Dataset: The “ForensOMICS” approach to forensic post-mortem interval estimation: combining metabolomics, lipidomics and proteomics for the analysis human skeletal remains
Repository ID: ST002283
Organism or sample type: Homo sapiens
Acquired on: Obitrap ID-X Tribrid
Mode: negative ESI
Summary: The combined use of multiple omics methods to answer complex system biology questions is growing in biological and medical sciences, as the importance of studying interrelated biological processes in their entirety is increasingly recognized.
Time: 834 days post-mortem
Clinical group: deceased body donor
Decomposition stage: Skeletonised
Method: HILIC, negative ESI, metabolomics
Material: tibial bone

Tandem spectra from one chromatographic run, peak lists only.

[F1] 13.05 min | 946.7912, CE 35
main peaks: m/z 946.7892 112.9848
other peaks: m/z 775.3644 572.6152 371.9054 266.2874 227.7882 191.2284 198.0094 102.0342

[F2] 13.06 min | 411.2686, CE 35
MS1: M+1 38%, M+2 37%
main peaks: m/z 78.9184 270.2391 181.2181 328.7328

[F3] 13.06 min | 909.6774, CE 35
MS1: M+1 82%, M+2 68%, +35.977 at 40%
main peaks: m/z 804.2068 649.7541 593.0751 441.3458 401.9981 562.8657 277.2186 281.9375 140.0745 223.1387 121.0178 113.0954

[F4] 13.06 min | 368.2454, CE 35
main peaks: m/z 324.0917 224.0762 296.0965 280.7774 81.0206 115.9806

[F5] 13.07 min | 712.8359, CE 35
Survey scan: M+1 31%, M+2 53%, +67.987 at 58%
main peaks: m/z 304.9146 174.9564 440.8889 372.9025 567.7581 426.9317
other peaks: m/z 236.8542

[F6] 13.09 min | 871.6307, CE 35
main peaks: m/z 567.3274 184.9637 707.7701 680.0881 163.8582 150.9768 138.9018 125.1113 98.9142

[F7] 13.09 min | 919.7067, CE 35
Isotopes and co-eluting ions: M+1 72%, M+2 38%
main peaks: m/z 743.6070 875.7023 742.6075
other peaks: m/z 741.6046

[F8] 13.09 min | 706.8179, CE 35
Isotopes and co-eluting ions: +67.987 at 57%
main peaks: m/z 304.9148 434.8729 174.9563 479.3582 411.7808 618.6812 500.1346 421.7240 94.9719 167.9969

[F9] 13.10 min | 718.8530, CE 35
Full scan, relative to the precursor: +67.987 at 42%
main peaks: m/z 174.9565 378.9187 242.9433 672.0174 485.9978 125.9857 192.2171
other peaks: m/z 102.9087

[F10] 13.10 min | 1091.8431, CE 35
main peaks: m/z 707.6586 208.9247 457.4269 135.8432 147.9475

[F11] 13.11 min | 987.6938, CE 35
main peaks: m/z 941.7800
other peaks: m/z 112.9848

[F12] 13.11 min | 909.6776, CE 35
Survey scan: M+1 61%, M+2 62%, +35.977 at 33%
main peaks: m/z 742.6148 717.5325 304.9138 378.3941 184.1715 192.1046 214.1610 223.0868 108.8844

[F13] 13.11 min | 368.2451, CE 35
main peaks: m/z 324.0913 296.0964 199.0444 195.1025 224.0761 62.9599 349.7728 193.0369 63.9743 99.9276 67.9321 132.0088 196.9993 183.8701

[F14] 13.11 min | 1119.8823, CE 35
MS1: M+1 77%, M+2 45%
main peaks: m/z 941.7808
other peaks: m/z 1060.6578 763.2972 246.7812 201.8189 189.0561

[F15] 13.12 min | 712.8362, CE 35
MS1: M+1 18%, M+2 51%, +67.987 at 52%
main peaks: m/z 304.9148 174.9564 440.8895 372.9005
other peaks: m/z 286.0693 650.1835 234.1207 158.9294 282.1016 529.3845 93.9078 133.0522 541.2601 114.9895

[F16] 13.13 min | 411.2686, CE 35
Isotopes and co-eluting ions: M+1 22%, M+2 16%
main peaks: m/z 78.9184 185.9733 393.8734 114.0204 296.9602 234.8267

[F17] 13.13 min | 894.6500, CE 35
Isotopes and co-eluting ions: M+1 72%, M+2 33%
main peaks: m/z 410.3159 761.2806 661.9282 581.8430 632.6018 180.9146 587.0875 532.9135 705.7013 549.1342 266.0820 393.1461 438.2574 182.0297 134.8752

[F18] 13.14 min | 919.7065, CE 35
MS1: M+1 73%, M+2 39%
main peaks: m/z 742.6075 874.7035 741.6050

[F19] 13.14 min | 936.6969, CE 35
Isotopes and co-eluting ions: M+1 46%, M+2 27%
main peaks: m/z 703.2734 465.8275 896.9587 308.7922 261.0103 304.3340 192.7777 488.1744 412.5031 146.9981 315.2574 250.9827 207.2664 202.8587 139.9204 150.9410 128.9991 98.8766

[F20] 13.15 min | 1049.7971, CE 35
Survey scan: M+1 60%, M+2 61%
main peaks: m/z 885.0668 992.3932 505.3337 331.8007 358.6775 137.1505 158.0252 103.0084 144.9438

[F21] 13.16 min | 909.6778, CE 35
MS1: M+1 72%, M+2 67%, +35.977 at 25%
main peaks: m/z 210.1416 434.8660 242.7824 174.9550 141.0244 114.9683 99.0857 94.9920

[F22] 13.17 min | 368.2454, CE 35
main peaks: m/z 324.0923 224.0764 296.0978 75.0329 312.8045 301.7395 80.9490

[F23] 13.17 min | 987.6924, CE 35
main peaks: m/z 941.7803
other peaks: m/z 112.9848

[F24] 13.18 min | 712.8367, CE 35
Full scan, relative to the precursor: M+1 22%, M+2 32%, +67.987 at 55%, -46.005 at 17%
main peaks: m/z 304.9149 174.9564 440.8896 372.9023 195.1352 327.2898
other peaks: m/z 274.8769 152.0912 90.8628 137.0842 91.0497

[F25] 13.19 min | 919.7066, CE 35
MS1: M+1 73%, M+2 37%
main peaks: m/z 742.6076 874.7037 741.6050

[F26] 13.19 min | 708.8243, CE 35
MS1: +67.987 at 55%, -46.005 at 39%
main peaks: m/z 174.9565 368.8902 164.9275 455.9124 113.8773 146.9612 581.3190 86.0936

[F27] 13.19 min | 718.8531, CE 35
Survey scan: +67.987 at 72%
main peaks: m/z 174.9566 378.9182 242.9441 672.3624 262.2086 450.4421 111.9939 451.9626 450.4037 174.9337

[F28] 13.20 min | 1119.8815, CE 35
main peaks: m/z 942.7838 941.7883
other peaks: m/z 862.1185 769.5200 556.5532 601.3279 724.4156 540.7971 286.3292 242.8914 115.8382

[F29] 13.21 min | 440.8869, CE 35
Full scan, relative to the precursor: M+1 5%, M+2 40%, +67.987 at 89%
main peaks: m/z 174.9552 304.9127 146.9605
other peaks: m/z 327.8681 99.8959

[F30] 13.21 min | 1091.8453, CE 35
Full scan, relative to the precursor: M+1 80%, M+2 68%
main peaks: m/z 644.7028 1028.7358 583.7082 194.9272 233.8639 113.1475 110.9838

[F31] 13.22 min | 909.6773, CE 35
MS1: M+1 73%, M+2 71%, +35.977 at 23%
main peaks: m/z 580.5862 604.0204 797.0288 735.1672 246.7187 279.1895 226.2342 237.9466 256.2090 722.0151 705.6319 799.2304 142.9715 180.0590 158.8399 148.1363 135.8213 149.1951 143.9753 128.8561 134.9039 99.1375 98.0308 93.0924

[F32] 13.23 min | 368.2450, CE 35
main peaks: m/z 324.0917 296.0969 85.0351 180.1620 109.9077

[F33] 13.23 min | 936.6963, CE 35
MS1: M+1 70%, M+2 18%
main peaks: m/z 715.6006 776.2449 818.7374 931.0262 338.8317 466.3705 278.0707 241.2030 559.3754 320.2411 308.9784 119.1041 107.9461 94.1127 116.9513 101.9575 96.9073

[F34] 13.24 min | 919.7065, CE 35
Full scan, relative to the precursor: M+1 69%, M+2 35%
main peaks: m/z 742.6068 874.7026 741.6038

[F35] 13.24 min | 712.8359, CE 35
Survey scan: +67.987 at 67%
main peaks: m/z 304.9146 174.9565 440.8907 372.9003
other peaks: m/z 231.1600 123.0115

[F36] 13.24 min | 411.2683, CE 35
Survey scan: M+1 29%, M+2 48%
main peaks: m/z 78.9183 196.2529 126.0551 138.9298

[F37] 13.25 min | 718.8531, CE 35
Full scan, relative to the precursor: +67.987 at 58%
main peaks: m/z 174.9565 242.9436 378.9197 310.9312 270.9489 233.2335 136.9435 397.3259 329.3027 313.6713
other peaks: m/z 160.8965

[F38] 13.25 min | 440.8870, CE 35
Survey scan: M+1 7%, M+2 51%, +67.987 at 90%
main peaks: m/z 174.9552 304.9127 146.9604
other peaks: m/z 427.2043 216.1255

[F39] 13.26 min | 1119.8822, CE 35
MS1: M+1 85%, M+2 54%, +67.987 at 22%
main peaks: m/z 941.7806
other peaks: m/z 982.6282 1055.8710 1069.1079 936.8224 506.9400 216.8056 361.7784 375.4128 182.1300 187.9309

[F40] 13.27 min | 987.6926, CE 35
main peaks: m/z 941.7800
other peaks: m/z 687.4848

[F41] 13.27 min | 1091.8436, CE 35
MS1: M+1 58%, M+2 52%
main peaks: m/z 926.9844 240.0412 380.6766 283.3148 226.7591 169.8085 181.8900 131.9450 131.9384

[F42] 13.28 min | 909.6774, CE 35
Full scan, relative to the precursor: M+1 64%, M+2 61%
main peaks: m/z 192.1088 345.9196 726.8099 343.0013 341.0632 416.0708 308.2880 133.8975

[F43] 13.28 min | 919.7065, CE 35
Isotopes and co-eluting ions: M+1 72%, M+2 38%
main peaks: m/z 742.6071 874.7029 741.6040
other peaks: m/z 610.5106

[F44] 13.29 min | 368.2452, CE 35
main peaks: m/z 324.0919 224.0758 130.8553 269.8951 296.0977 305.8504 349.9523 295.9636 106.0612 94.0680 139.1290 121.1054

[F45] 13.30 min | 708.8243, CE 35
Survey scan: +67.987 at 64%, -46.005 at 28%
main peaks: m/z 174.9560 368.8907 164.9271 232.9149 594.1913 422.7329 250.8701 212.0186 149.0115 137.0350 150.1663 390.7919 146.0816 194.2000 93.1165

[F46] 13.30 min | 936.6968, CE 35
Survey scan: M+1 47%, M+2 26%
main peaks: m/z 370.8040 795.3637 303.2398 582.9836 406.0919 235.8118 210.0280 361.9753 311.7705 130.8642 114.9609 95.0017

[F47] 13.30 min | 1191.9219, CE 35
main peaks: m/z 1013.8208 1055.8705 504.0146 739.2737 489.6763 531.7090 707.5377 601.4998 276.2598 134.8687
other peaks: m/z 123.9605 109.0498

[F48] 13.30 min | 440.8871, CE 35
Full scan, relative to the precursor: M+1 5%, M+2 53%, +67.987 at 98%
main peaks: m/z 174.9552 304.9126 146.9605
other peaks: m/z 402.0742 164.1705

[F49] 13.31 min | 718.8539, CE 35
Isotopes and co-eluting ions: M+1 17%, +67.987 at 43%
main peaks: m/z 174.9564 242.9440 378.9188 310.9317 319.7500 393.1754 93.9510 150.9499

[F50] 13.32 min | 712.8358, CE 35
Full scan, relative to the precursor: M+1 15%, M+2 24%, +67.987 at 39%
main peaks: m/z 304.9144 174.9562 440.8888 372.9026
other peaks: m/z 671.5687 167.9429 472.2342 184.9897 233.2097 166.0567 231.9584 115.1074

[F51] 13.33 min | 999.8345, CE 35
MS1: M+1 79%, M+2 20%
main peaks: m/z 729.5436 999.8325
other peaks: m/z 477.2601 618.5070 761.5990 759.0978 400.7472 212.8979 218.2747 159.0807
